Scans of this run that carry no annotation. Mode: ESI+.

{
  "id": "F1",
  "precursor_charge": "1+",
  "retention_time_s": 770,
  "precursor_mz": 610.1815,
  "peakList": [[149.0449,17],[221.0841,28],[239.0947,13],[266.9993,5],[281.0511,15],[285.0096,31],[299.0618,18],[344.9764,5],[355.0697,100],[400.9842,12],[415.0369,9],[418.9947,7]]
}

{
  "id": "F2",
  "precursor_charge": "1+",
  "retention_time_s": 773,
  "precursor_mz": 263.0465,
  "peakList": [[125.1192,4],[151.0778,6],[165.0589,7],[175.1595,5],[185.9231,5],[189.1710,9],[191.1864,7],[193.1718,8],[203.0890,16],[205.1081,20],[207.0532,28],[217.1882,9],[217.9674,4],[221.0805,10],[221.9604,10],[235.1623,8],[245.1524,100],[246.0303,14]]
}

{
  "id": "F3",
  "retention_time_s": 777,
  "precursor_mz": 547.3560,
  "peakList": [[329.1803,4],[361.2148,4],[362.2827,17],[405.4146,3],[442.3248,6],[475.3590,12],[487.4471,3],[489.3206,7],[502.2210,100],[529.2637,51],[530.3588,98],[531.2280,5],[538.3170,25],[538.9744,12]]
}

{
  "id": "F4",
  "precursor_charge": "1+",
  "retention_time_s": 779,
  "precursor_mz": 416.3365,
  "peakList": [[85.0864,6],[144.0876,3],[144.9696,42],[219.1089,11],[237.1705,27],[241.0830,4],[255.1492,13],[269.1907,6],[283.2372,7],[297.2159,4],[339.1989,62],[339.9038,4],[353.2899,7],[357.2352,100],[371.1593,15],[398.3374,5],[399.2898,3]]
}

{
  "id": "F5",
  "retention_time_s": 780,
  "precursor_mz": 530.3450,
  "peakList": [[100.1121,3],[133.0857,6],[155.0100,5],[198.9737,7],[291.2304,4],[313.2735,100],[359.2057,8],[438.2078,14],[449.2655,6],[485.2889,3]]
}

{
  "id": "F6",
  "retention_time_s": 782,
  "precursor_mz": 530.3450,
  "peakList": [[313.2548,6],[359.1801,6],[438.3132,4],[449.2700,33],[467.2326,100],[485.2824,99],[512.3630,4]]
}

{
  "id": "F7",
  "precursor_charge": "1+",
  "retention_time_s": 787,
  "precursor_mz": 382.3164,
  "peakList": [[103.0309,100],[175.0428,35],[319.1854,5],[323.2154,4],[325.3232,3],[337.2169,36],[338.1562,3],[346.2663,3],[364.2163,30],[365.1182,9]]
}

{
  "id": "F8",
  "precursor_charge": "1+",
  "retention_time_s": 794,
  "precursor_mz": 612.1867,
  "peakList": [[149.0448,19],[221.0840,30],[223.0516,25],[223.0810,12],[279.1146,46],[281.0514,13],[283.0487,14],[285.0096,26],[287.0068,22],[299.0621,14],[301.0597,13],[335.1768,12],[355.0699,56],[356.0709,30],[357.0679,100],[402.9852,11],[539.0986,19],[595.1641,16]]
}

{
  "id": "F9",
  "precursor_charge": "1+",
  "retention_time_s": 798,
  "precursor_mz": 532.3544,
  "peakList": [[319.1094,5],[375.1721,100],[431.2346,80],[487.2970,27],[532.3536,5]]
}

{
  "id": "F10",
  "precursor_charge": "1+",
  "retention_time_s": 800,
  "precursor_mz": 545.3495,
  "peakList": [[151.1322,15],[271.1723,13],[323.1259,17],[357.1532,17],[389.2272,17],[405.4323,18],[463.2809,20],[469.3950,13],[481.2223,43],[482.3539,71],[483.1724,23],[485.1653,24],[489.3005,13],[500.4982,28],[509.0107,32],[510.0289,15],[527.4199,100],[528.3726,25]]
}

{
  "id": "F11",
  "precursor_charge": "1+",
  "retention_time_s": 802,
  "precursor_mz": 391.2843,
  "peakList": [[113.0737,35],[148.9995,100],[167.0042,15],[261.0030,24],[279.1398,83],[373.2423,6]]
}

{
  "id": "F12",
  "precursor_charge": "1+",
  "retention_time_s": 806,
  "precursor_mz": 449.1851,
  "peakList": [[146.9457,8],[242.9602,100],[313.2359,15],[417.1594,27]]
}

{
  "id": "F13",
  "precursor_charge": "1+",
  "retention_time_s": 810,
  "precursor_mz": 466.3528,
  "peakList": [[123.0619,21],[145.1258,21],[243.1896,12],[245.2342,33],[255.1342,12],[385.2149,13],[387.3578,15],[388.2167,77],[389.3119,33],[403.2811,49],[407.3553,54],[409.1654,34],[410.2282,46],[421.2480,78],[434.2492,100],[435.1187,14],[448.3119,65],[449.2390,52]]
}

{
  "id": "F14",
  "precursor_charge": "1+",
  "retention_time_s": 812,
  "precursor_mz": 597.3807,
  "peakList": [[195.0826,14],[293.2448,13],[337.3737,19],[403.2990,13],[420.2308,15],[459.4664,12],[465.3502,21],[489.2216,16],[492.3517,11],[497.4375,18],[516.0392,15],[534.4308,25],[539.4275,29],[541.2303,13],[552.4281,76],[579.3019,100],[580.4568,35],[588.1231,32]]
}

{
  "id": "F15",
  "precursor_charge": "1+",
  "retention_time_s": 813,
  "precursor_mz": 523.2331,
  "peakList": [[184.0867,11],[331.0059,15],[338.3635,26],[425.6738,12],[448.6989,18],[450.2419,13],[460.3220,13],[462.5348,17],[463.3749,16],[464.4147,15],[465.2151,19],[467.4195,42],[478.4527,14],[487.1165,16],[495.3897,10],[504.4143,40],[505.3317,100],[506.1049,23]]
}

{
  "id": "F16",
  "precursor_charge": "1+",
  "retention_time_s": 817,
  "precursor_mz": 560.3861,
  "peakList": [[177.1125,8],[277.2822,8],[403.2356,7],[430.3683,10],[443.5257,10],[455.8718,7],[459.3169,11],[469.4480,8],[479.3725,14],[480.3325,8],[487.3760,28],[494.1221,11],[497.3534,51],[500.1085,19],[515.3504,100],[530.4263,8],[542.3571,61],[543.3835,23]]
}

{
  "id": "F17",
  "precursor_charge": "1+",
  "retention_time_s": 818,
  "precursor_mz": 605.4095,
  "peakList": [[265.2312,6],[476.3004,5],[546.2647,17],[547.3633,100],[587.3119,5]]
}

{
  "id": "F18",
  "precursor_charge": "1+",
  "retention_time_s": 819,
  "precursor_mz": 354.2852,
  "peakList": [[103.0217,100],[175.0511,66],[267.0532,3],[309.1832,5],[336.1469,7],[337.2273,38]]
}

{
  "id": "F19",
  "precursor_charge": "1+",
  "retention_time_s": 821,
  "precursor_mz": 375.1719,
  "peakList": [[263.0470,52],[319.1098,100],[375.1726,52]]
}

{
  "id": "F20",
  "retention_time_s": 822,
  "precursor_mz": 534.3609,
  "peakList": [[375.1700,12],[376.1757,44],[377.1784,58],[432.2383,41],[433.2407,100],[474.8690,5],[488.2985,9],[489.3039,74],[534.3610,29]]
}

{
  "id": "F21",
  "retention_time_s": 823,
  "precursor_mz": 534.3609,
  "peakList": [[432.2654,11],[433.2220,18],[487.4571,3],[488.3564,36],[489.2839,100],[490.0185,4]]
}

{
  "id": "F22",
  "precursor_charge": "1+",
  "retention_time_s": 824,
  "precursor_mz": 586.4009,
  "peakList": [[431.3336,16],[487.3211,100],[505.4210,5],[523.4924,11],[525.2276,5],[526.3685,7],[540.7953,6],[541.4937,4],[545.3030,15],[568.4664,10],[569.4554,24]]
}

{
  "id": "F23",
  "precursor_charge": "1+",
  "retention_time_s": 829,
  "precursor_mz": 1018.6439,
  "peakList": [[275.1617,9],[332.0242,5],[531.3510,100],[532.2898,71],[548.3534,12],[577.4028,11],[670.4445,8],[707.8738,6],[872.5288,4],[878.7080,8],[887.3672,10],[920.6812,15],[929.3660,7],[942.3767,6],[970.6260,4],[974.0968,9],[974.9919,10],[1000.6008,31]]
}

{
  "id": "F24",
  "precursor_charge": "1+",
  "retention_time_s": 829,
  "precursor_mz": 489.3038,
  "peakList": [[319.1084,7],[320.1126,21],[321.1158,21],[375.1723,12],[376.1750,67],[377.1782,100],[433.2410,12]]
}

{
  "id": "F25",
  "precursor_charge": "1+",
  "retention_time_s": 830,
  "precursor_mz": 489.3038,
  "peakList": [[376.1776,7],[377.1956,10],[431.3378,3],[432.2975,32],[433.2282,100],[433.9261,5]]
}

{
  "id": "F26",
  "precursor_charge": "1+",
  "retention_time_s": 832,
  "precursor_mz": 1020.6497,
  "peakList": [[531.4219,12],[534.2935,5],[536.2755,15],[718.2151,4],[738.5580,7],[779.3989,5],[881.4836,4],[899.2185,4],[916.5713,5],[928.4301,5],[953.9091,4],[955.8314,5],[959.9032,4],[965.5228,8],[984.3940,6],[1002.5471,4],[1003.4458,5],[1020.6361,100]]
}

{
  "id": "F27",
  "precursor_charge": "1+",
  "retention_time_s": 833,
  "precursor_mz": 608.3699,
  "peakList": [[325.3294,14],[423.1031,18],[471.4104,29],[507.2850,38],[508.3137,19],[510.4317,15],[534.3467,23],[535.3013,14],[545.3230,15],[547.3892,20],[548.5712,30],[549.3814,19],[552.1433,27],[553.2931,40],[562.0007,19],[563.4653,25],[590.3691,100],[591.3433,85]]
}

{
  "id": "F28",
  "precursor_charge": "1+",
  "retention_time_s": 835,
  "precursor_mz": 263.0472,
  "peakList": [[147.1922,10],[149.0477,17],[165.1468,14],[174.9702,40],[181.2019,36],[231.0461,15],[244.1880,77],[245.2351,100],[245.9821,31]]
}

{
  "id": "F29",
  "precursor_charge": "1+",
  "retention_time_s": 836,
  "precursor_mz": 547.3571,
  "peakList": [[97.0958,34],[98.0969,35],[119.0374,31],[133.0854,50],[152.9589,36],[196.1387,40],[234.7630,32],[263.0401,54],[311.8799,30],[376.1749,81],[405.3157,100],[432.2405,44],[446.2106,35],[463.0260,28],[491.1136,49],[502.2790,76],[528.4990,31],[532.3486,40]]
}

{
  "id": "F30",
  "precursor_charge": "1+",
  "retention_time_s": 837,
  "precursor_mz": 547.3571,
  "peakList": [[183.9767,4],[405.4215,5],[432.4319,3],[446.2611,3],[487.3181,14],[488.3636,17],[489.3886,3],[501.2402,10],[502.3078,100],[528.3575,7],[529.3430,31],[530.3638,40]]
}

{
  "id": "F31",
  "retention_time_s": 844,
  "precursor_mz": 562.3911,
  "peakList": [[362.2605,13],[369.2815,8],[390.3061,7],[431.1983,7],[475.0752,14],[481.2997,13],[486.3351,8],[487.2921,12],[489.4179,9],[499.3532,17],[502.3411,28],[517.3033,100],[518.2543,18],[520.3517,9],[527.3621,10],[530.3749,15],[544.3671,57],[545.3833,31]]
}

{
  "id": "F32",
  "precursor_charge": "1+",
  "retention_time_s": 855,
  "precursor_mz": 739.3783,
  "peakList": [[396.3271,29],[545.6067,70],[549.3479,41],[554.5446,64],[555.3864,29],[609.4523,32],[617.5109,61],[637.1401,31],[641.5330,100],[652.4651,32],[679.5833,45],[681.4279,32],[695.2089,53],[703.7412,58],[704.4711,33],[709.4630,49],[721.4552,50],[722.2107,33]]
}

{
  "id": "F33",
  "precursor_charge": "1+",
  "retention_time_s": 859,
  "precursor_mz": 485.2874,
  "peakList": [[291.3438,14],[293.3342,11],[299.2757,18],[335.2604,18],[359.3244,46],[392.7752,16],[422.4230,62],[425.4727,13],[429.2270,55],[439.3896,12],[440.4311,83],[441.3986,12],[442.6684,18],[443.3594,13],[467.2976,100],[468.4218,31],[476.8150,62],[477.4571,17]]
}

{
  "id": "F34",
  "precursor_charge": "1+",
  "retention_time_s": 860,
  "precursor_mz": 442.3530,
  "peakList": [[123.0962,9],[137.1628,8],[145.0103,44],[157.0944,6],[165.1546,6],[179.2333,7],[221.2105,23],[239.2080,98],[245.2357,34],[263.2964,23],[270.3271,10],[271.1286,27],[365.3062,16],[379.2857,22],[383.3275,81],[397.2913,100],[424.3148,27],[425.4595,8]]
}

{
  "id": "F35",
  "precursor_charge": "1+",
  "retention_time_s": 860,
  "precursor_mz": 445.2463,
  "peakList": [[144.1027,12],[145.0492,27],[146.0529,18],[149.0458,18],[275.7321,11],[333.0884,18],[334.1849,11],[341.0165,44],[343.2926,11],[347.0957,12],[359.0279,63],[389.1508,100],[426.7444,11]]
}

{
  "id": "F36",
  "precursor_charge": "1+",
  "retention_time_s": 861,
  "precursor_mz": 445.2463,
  "peakList": [[340.9678,5],[389.2252,11],[400.1962,4],[427.1365,4],[428.3742,5],[429.0974,100]]
}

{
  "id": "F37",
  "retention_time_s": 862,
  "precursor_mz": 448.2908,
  "peakList": [[154.9141,9],[210.9547,3],[242.9414,11],[313.2518,100],[329.1948,6],[392.0289,5],[403.2004,74]]
}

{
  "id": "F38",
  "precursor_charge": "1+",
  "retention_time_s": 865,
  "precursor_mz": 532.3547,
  "peakList": [[319.1090,4],[375.1721,100],[431.2346,76],[487.2969,28],[532.3544,5]]
}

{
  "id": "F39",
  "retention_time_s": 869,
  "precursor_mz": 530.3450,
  "peakList": [[313.2348,7],[359.2596,4],[438.2306,4],[449.2649,34],[467.2587,100],[485.2562,80],[485.9180,3]]
}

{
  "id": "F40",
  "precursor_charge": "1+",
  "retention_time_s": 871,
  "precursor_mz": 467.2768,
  "peakList": [[104.1242,9],[184.0846,19],[283.3091,5],[369.2708,3],[405.2824,25],[408.4156,6],[409.4429,3],[410.2749,3],[423.3167,39],[450.2253,100],[451.3065,65],[452.0717,3],[459.3264,3]]
}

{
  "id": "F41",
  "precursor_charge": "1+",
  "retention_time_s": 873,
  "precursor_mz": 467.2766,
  "peakList": [[313.3421,8],[351.2182,5],[389.2546,14],[404.3092,6],[407.3692,5],[422.3569,13],[425.9641,4],[435.1905,15],[449.2281,100],[450.2552,10]]
}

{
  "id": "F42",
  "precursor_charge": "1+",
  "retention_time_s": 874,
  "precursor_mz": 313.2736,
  "peakList": [[97.1284,31],[111.1311,11],[123.1209,23],[125.1296,17],[137.0843,14],[149.0632,16],[151.1776,18],[165.1399,12],[205.0948,57],[219.1769,14],[221.2608,16],[239.2104,94],[253.2133,38],[257.3109,100],[271.2200,27],[281.2878,14],[295.1541,86],[296.0632,12]]
}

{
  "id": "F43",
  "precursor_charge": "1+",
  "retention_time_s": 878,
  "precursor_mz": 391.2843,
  "peakList": [[71.0573,11],[113.0846,32],[148.9666,100],[167.0533,19],[261.0599,26],[279.1115,98],[346.3363,3],[373.2353,8]]
}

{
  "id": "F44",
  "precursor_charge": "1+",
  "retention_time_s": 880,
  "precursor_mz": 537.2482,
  "peakList": [[149.0447,85],[150.0436,16],[167.0554,19],[184.0732,28],[221.0841,12],[223.0630,13],[281.0509,70],[282.0513,77],[299.0616,92],[300.0620,100],[342.0175,15],[344.9752,17],[345.9758,28],[360.0289,15],[415.0367,16],[416.0370,68],[419.8529,11],[478.8674,10]]
}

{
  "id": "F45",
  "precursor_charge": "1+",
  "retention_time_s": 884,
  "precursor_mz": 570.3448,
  "peakList": [[183.9887,13],[185.0471,4],[385.2306,5],[507.4713,4],[509.2383,11],[525.3910,4],[550.4130,3],[552.3305,100],[553.4456,21]]
}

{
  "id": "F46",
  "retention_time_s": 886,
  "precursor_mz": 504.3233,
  "peakList": [[361.2737,18],[362.2775,16],[363.2594,72],[459.2870,4],[486.3386,16],[487.2928,100],[487.9772,4]]
}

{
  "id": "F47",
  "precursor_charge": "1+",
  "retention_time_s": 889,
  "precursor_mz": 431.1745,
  "peakList": [[208.9728,8],[215.0909,10],[223.0690,5],[237.0396,6],[241.1042,12],[271.1663,25],[279.1202,11],[311.2848,7],[318.9097,56],[320.8922,68],[321.8484,4],[335.1395,90],[341.0873,4],[343.0523,20],[371.1359,4],[375.0973,100],[375.8193,4],[413.2501,12]]
}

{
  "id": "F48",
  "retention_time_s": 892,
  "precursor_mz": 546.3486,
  "peakList": [[184.0234,15],[185.0043,6],[186.0121,4],[361.2591,4],[403.3319,3],[485.2412,4],[501.2119,8],[526.3824,3],[527.6071,4],[528.3909,100],[529.3921,86]]
}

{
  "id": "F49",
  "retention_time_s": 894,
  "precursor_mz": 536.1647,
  "peakList": [[147.0659,4],[149.0448,44],[167.0552,9],[184.0732,23],[221.0841,11],[223.0633,10],[239.0946,5],[281.0511,84],[299.0617,100],[326.9662,4],[341.0179,11],[344.9762,13],[359.0285,16],[415.0367,58],[503.1069,10]]
}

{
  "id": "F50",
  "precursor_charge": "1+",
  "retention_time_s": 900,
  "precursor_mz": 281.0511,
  "peakList": [[105.0557,5],[123.0898,4],[137.0932,3],[203.1572,3],[219.1916,3],[221.1398,8],[223.0909,4],[225.1037,3],[235.2298,10],[239.1308,5],[245.1722,21],[249.2566,4],[263.1375,100],[264.1167,7]]
}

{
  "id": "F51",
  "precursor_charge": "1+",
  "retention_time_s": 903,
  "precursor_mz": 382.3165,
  "peakList": [[103.0858,100],[175.0403,50],[282.0639,4],[319.2963,9],[325.2079,3],[337.2045,47],[338.1354,3],[350.2148,3],[364.2389,41],[365.3113,14],[373.1352,3]]
}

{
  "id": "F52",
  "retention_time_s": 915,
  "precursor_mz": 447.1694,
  "peakList": [[99.1227,5],[141.0714,14],[159.0851,4],[215.0565,9],[222.9600,9],[241.1534,7],[243.1277,4],[258.9559,14],[271.1379,18],[279.0594,23],[289.1038,17],[307.1572,6],[335.1088,100],[387.2851,5],[391.0864,92],[428.4623,4],[429.3482,5],[431.0941,29]]
}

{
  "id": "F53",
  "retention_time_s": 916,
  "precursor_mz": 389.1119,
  "peakList": [[148.9664,5],[166.9725,6],[168.9743,5],[234.9992,5],[245.1671,5],[247.2293,6],[269.1133,18],[277.1634,12],[297.1007,5],[315.3234,9],[325.2996,7],[326.1872,27],[329.1912,11],[333.1651,17],[344.2408,38],[344.9441,6],[371.0856,100],[372.1690,19]]
}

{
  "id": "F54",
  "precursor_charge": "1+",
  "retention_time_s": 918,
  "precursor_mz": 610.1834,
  "peakList": [[149.0447,19],[167.0552,4],[184.0730,76],[221.0840,29],[239.0947,13],[266.9985,6],[281.0508,15],[285.0094,29],[299.0616,18],[344.9750,5],[355.0694,100],[400.9841,10],[415.0362,9],[418.9947,7]]
}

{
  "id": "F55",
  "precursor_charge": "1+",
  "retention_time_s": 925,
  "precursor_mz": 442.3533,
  "peakList": [[145.0655,5],[221.2639,5],[239.1455,12],[242.2240,7],[245.2772,4],[263.3254,3],[270.2301,8],[271.2649,20],[316.2488,3],[379.3508,11],[383.2868,9],[396.4481,4],[397.3046,80],[424.3099,16],[425.3420,7],[442.3516,100]]
}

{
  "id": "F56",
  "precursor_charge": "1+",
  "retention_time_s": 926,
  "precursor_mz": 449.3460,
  "peakList": [[147.0352,7],[154.8741,9],[157.0619,6],[161.0565,7],[242.8953,38],[245.2521,6],[270.1910,19],[305.2156,11],[306.1632,11],[313.2509,100],[337.2256,19],[390.2955,21],[393.1506,22],[403.4107,9],[404.1772,49],[417.2230,7],[431.4084,22],[433.2450,8]]
}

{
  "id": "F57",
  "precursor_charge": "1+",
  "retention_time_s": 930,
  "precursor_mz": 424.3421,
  "peakList": [[156.9917,19],[161.1493,21],[175.1604,21],[179.0828,28],[230.2937,44],[245.1864,99],[255.1099,20],[263.2589,56],[269.1658,30],[281.2047,18],[283.2036,25],[309.1934,32],[361.2346,64],[364.3132,18],[365.2534,77],[379.2458,100],[406.2847,64],[407.3219,85]]
}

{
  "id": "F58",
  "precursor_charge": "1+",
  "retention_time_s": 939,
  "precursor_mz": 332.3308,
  "peakList": [[119.0323,72],[136.0250,4],[212.1888,100],[213.0986,3],[214.2172,22],[269.1742,8],[287.1011,15],[290.2054,8],[314.2813,4],[315.3051,10]]
}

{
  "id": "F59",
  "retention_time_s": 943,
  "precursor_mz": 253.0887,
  "peakList": [[95.0337,5],[123.1327,7],[139.0010,5],[151.1237,10],[169.0099,8],[174.9548,6],[177.0341,11],[179.1580,7],[193.0645,24],[194.9139,40],[197.1558,18],[207.1457,15],[209.0566,7],[210.9779,67],[217.1324,16],[225.2073,6],[235.1389,100],[236.1236,9]]
}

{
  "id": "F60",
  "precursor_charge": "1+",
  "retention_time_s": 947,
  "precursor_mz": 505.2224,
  "peakList": [[283.1200,3],[364.2665,9],[429.2648,4],[432.2548,4],[442.3821,3],[445.4897,5],[446.4901,3],[447.4408,6],[459.5228,5],[460.3676,10],[463.2449,6],[485.3235,4],[487.3407,56],[488.3376,100],[489.1534,7]]
}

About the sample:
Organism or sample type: Mus musculus
MS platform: LTQ Orbitrap Velos Pro
Preparation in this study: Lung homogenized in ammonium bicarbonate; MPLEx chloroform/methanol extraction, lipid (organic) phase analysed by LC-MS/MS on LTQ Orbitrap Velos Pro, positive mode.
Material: lung
Method: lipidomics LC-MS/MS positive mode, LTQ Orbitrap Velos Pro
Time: 4 days
Data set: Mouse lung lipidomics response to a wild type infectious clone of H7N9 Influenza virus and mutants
